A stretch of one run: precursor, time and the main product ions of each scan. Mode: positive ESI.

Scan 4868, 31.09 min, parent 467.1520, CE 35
mz,intensity
260.2861,153
268.9977,98
291.1163,333
303.0051,83
304.0258,95
305.2131,103
308.3434,76
310.3565,78
319.0531,136
335.2707,435
351.1818,119
363.2407,999
364.1897,200
377.2022,120
378.3200,165
381.2210,196
392.1673,105
407.1073,391
407.7679,70
422.1195,130
423.1842,141
425.8835,91
431.0416,109
432.5095,76
437.4190,82
448.3688,153
449.1506,445
457.7654,356

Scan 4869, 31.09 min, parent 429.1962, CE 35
mz,intensity
135.0603,250
187.1898,89
236.0312,73
253.0638,79
261.1154,78
267.0559,85
288.0286,77
310.9961,90
314.3783,133
326.2257,78
328.9738,319
337.0607,106
340.9394,80
343.2393,75
344.3089,78
345.8698,174
348.1869,139
349.2556,83
369.2862,115
371.2431,90
383.1539,96
387.8348,79
393.0270,110
410.2119,516
411.3286,999
412.1180,107
414.4698,106
419.8150,290

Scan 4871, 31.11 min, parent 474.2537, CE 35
mz,intensity
135.0476,999
174.9866,80
178.1671,90
208.1508,63
223.2483,72
226.1353,72
230.9898,49
266.8282,231
289.1842,46
295.2041,145
296.1714,102
296.8438,117
311.3742,118
312.2577,166
322.0737,45
336.9851,41
338.8740,41
340.3394,43
342.2098,163
377.3626,48
420.0925,99
429.2812,193
430.3553,71
434.8317,64
455.5277,181
456.2285,374
457.2353,70
468.0558,41

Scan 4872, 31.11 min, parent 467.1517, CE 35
mz,intensity
233.9698,97
258.2274,126
287.1457,240
291.0907,276
304.2707,308
305.2498,330
308.2274,259
333.0553,109
334.1938,131
335.2065,806
351.1374,268
362.1831,145
363.1073,999
364.1162,82
369.9920,100
379.2506,137
380.8228,485
389.3400,93
393.1454,124
400.4104,130
404.8596,83
407.2372,115
412.9312,276
414.0656,83
421.2214,105
448.0210,493
449.1170,764
458.4405,154

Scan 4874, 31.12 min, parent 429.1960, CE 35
mz,intensity
135.1755,305
149.0748,105
180.1388,86
181.0676,124
187.9842,94
213.1105,110
223.1561,94
249.2596,82
267.1664,204
297.0658,226
308.8120,101
328.8046,999
331.2575,126
341.2420,314
357.4121,119
358.9705,101
360.0277,82
362.9220,259
370.3882,176
383.3149,278
385.2323,222
392.9403,93
393.9549,112
397.3778,99
407.4221,125
410.8445,530
411.4895,346
419.7370,278

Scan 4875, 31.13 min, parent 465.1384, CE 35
mz,intensity
166.0166,22
177.1902,52
240.0868,39
251.7692,22
275.2827,68
285.1152,160
302.9805,999
308.2003,79
315.2447,32
332.0717,34
333.0954,31
341.2300,22
350.2350,22
361.2881,42
371.4553,22
375.1331,22
400.9911,31
418.4439,31
419.2856,65
420.2374,64
421.1885,25
426.3158,30
428.7845,31
446.2845,105
447.2955,352
448.3284,48
456.3668,66

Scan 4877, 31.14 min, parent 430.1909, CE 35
mz,intensity
144.9289,54
162.9386,123
236.9070,56
303.0931,41
320.3112,208
320.9412,679
338.3558,280
339.0312,999
356.1674,26
391.1819,48

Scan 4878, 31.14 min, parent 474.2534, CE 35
mz,intensity
134.9444,999
178.1155,46
208.0886,47
259.0222,89
261.1144,38
277.1095,82
295.0055,237
295.8938,107
296.7725,175
306.9986,35
311.1638,99
312.1664,112
331.2368,58
340.2259,32
342.3380,159
377.0063,81
384.7342,35
386.2702,43
392.9931,35
407.2057,44
428.5040,49
429.2542,37
430.4273,58
455.7332,122
456.3488,113
457.2730,45
458.0838,148
464.4158,35

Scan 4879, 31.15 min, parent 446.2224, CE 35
mz,intensity
134.9977,999
136.1024,27
266.7080,191
285.1770,21
295.9114,131
296.6934,536
297.7620,25
428.6989,154

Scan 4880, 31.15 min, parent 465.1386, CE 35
mz,intensity
149.0993,99
151.0690,40
153.0240,106
177.0558,69
264.2108,46
279.1683,51
285.1186,191
303.2342,999
308.2108,70
317.3062,65
321.1116,36
344.1827,67
347.2130,41
399.3288,55
403.3118,68
413.4853,83
414.8094,64
418.7462,71
420.1163,116
426.6813,77
428.1962,43
429.2059,131
433.3392,90
439.9815,39
446.0454,215
447.1886,371
448.2447,64
455.9006,147

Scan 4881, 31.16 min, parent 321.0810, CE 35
mz,intensity
97.0249,66
109.1143,40
127.0716,171
144.9265,567
155.1277,81
157.0605,33
158.1920,83
159.0853,79
162.9647,907
176.9695,245
189.0916,50
215.0286,34
219.1633,391
231.0304,92
233.0526,67
235.1587,32
236.2799,47
237.0846,34
243.0267,107
261.2496,107
275.1528,135
279.2388,44
285.1066,233
299.1691,32
302.3229,199
303.1084,999
303.9860,77
307.2217,79

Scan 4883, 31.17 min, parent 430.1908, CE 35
mz,intensity
144.9634,36
162.8926,98
236.8425,61
302.9570,49
320.2753,153
321.0114,682
338.3098,164
338.9304,999
390.9933,55
400.3500,34

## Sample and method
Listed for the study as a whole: Petroselinum crispum, blank sample
Acquired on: LTQ-FT (Thermo Fisher Scientific)
This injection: cultivar: Paramount; tissue: shoot; organism: Petroselinum crispum; treatment: cultivation shelf grown
Project: LC-MS analysis of parsley
